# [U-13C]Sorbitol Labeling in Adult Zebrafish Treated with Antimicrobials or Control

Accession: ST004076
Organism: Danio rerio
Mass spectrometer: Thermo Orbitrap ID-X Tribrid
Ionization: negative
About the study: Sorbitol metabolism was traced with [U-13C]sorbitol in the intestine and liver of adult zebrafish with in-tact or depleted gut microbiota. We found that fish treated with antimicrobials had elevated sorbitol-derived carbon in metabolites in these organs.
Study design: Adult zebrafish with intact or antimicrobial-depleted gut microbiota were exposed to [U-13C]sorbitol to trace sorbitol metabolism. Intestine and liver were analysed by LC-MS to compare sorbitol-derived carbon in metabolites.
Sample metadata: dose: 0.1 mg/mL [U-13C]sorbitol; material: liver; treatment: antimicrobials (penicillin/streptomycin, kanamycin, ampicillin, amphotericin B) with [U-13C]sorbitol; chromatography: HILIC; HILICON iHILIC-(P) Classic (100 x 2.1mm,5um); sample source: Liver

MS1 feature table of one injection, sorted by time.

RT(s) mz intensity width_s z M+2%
7 166.054 2.4e3 12 - -
8 121.029 9.6e3 26 - -
8 212.979 6.4e3 9 - -
8 146.969 4.3e3 6 - -
8 120.038 1.8e4 5 - -
8 125.900 1.7e4 12 - -
8 248.973 1.4e4 30 - -
8 141.019 1.1e4 7 - -
8 137.892 2.6e3 5 - -
9 105.989 6.1e3 15 - -
10 73.030 3.3e4 7 - -
10 160.935 3.5e3 25 - -
10 141.020 1.4e4 31 - -
10 87.009 5.7e3 7 - -
10 168.990 4.1e3 2 - -
11 85.029 3.5e3 25 - -
11 113.989 3.2e3 4 - -
11 83.025 2.4e4 4 - -
11 101.025 3.2e3 9 - -
11 105.990 3.2e3 5 - -
12 118.918 6.1e3 14 - -
13 106.041 3.3e3 2 - -
13 143.021 3.5e3 54 - -
13 176.983 2.4e3 8 - -
15 115.040 2.5e3 10 - -
15 146.025 1.2e4 74 1 -
15 128.011 2.4e3 5 - -
16 101.024 8.1e3 44 - -
16 76.970 3.3e3 6 - -
16 116.934 4.8e3 7 - -
16 138.019 3.0e3 19 - -
17 146.969 5.3e3 16 - -
17 117.929 4.6e3 33 - -
17 201.025 2.9e3 20 - -
17 284.269 2.5e3 5 - -
17 127.898 2.4e3 8 - -
18 141.022 5.7e3 4 - -
18 146.962 2.4e3 3 - -
18 102.056 2.4e3 4 - -
19 82.041 4.1e3 4 - -
